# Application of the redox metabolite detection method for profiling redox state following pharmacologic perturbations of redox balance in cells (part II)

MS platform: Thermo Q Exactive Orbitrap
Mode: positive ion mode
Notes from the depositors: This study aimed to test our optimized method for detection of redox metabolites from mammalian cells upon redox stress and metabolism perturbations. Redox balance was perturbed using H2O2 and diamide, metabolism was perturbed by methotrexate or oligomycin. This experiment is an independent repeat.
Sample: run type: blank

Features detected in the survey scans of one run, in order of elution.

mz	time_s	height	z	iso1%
234.134	585	4.2e4	-	-
158.081	585	3.6e4	-	-
371.315	585	3.0e4	-	-
256.175	587	4.3e4	-	-
186.149	587	4.3e4	-	-
87.044	587	4.2e4	-	-
157.122	587	4.1e4	-	-
682.290	587	4.1e4	-	-
241.216	587	3.7e4	-	-
206.089	589	5.4e4	-	-
130.086	589	5.2e4	-	-
464.844	589	5.2e4	-	-
664.461	589	4.9e4	-	-
221.074	589	4.7e4	-	-
223.169	589	4.7e4	-	-
415.211	589	4.3e4	-	-
576.410	589	4.2e4	-	-
259.190	589	4.1e4	-	-
362.023	589	4.0e4	-	-
760.218	589	3.9e4	-	-
463.147	589	3.9e4	-	-
246.134	589	3.9e4	-	-
193.122	589	3.8e4	-	-
225.185	589	3.4e4	-	-
342.170	589	3.3e4	-	-
173.117	589	3.1e4	-	-
100.039	589	2.7e4	-	-
236.222	591	4.6e4	-	-
131.086	591	3.7e4	-	-
174.113	591	3.3e4	-	-
204.087	591	3.1e4	-	-
116.071	593	4.8e4	-	-
211.097	593	4.2e4	-	-
137.096	593	3.9e4	-	-
159.100	593	3.5e4	-	-
198.185	593	3.3e4	-	-
180.160	593	3.1e4	-	-
659.276	596	5.4e4	-	-
141.051	596	4.8e4	-	-
257.149	596	4.6e4	-	-
251.070	596	4.5e4	-	-
280.175	596	4.4e4	-	-
480.821	596	4.1e4	-	-
158.081	596	3.9e4	-	-
178.036	596	3.5e4	-	-
159.157	596	2.6e4	-	-
255.232	598	4.8e4	-	-
209.069	598	4.4e4	-	-
170.118	598	4.2e4	-	-
103.956	598	4.2e4	-	-
556.903	598	4.0e4	-	-
197.117	598	3.7e4	-	-
135.081	598	3.6e4	-	-
416.373	598	3.2e4	-	-
193.134	598	2.8e4	-	-
127.075	600	5.4e4	-	-
372.066	600	5.2e4	-	-
686.200	600	5.1e4	-	-
277.180	600	4.4e4	-	-
102.128	600	4.1e4	-	-
198.124	600	3.8e4	-	-
184.920	600	3.8e4	-	-
157.097	600	3.6e4	-	-
365.207	600	3.5e4	-	-
513.551	600	3.2e4	-	-
251.128	600	2.6e4	-	-
218.139	602	4.3e4	-	-
96.957	602	4.1e4	-	-
234.134	602	3.6e4	-	-
121.101	602	3.5e4	-	-
202.144	602	3.2e4	-	-
156.102	602	2.7e4	-	-
203.956	604	4.8e4	-	-
226.097	604	4.2e4	-	-
173.081	604	3.8e4	-	-
290.269	604	3.5e4	-	-
432.280	606	3.8e4	-	-
224.165	606	3.3e4	-	-
123.080	606	3.2e4	-	-
709.296	609	4.4e4	-	-
342.170	609	4.3e4	-	-
158.081	609	4.1e4	-	-
188.942	609	3.7e4	-	-
87.044	609	3.7e4	-	-
255.232	609	3.6e4	-	-
241.216	609	3.4e4	-	-
206.067	609	3.1e4	-	-
532.439	611	4.4e4	-	-
116.071	611	4.2e4	-	-
171.101	611	4.2e4	-	-
254.994	611	4.1e4	-	-
200.201	611	4.1e4	-	-
135.081	611	3.4e4	-	-
681.622	611	3.0e4	-	-
162.100	611	2.7e4	-	-
153.993	613	4.9e4	-	-
232.169	613	4.8e4	-	-
226.159	613	4.5e4	-	-
336.326	613	4.1e4	-	-
159.100	613	3.6e4	-	-
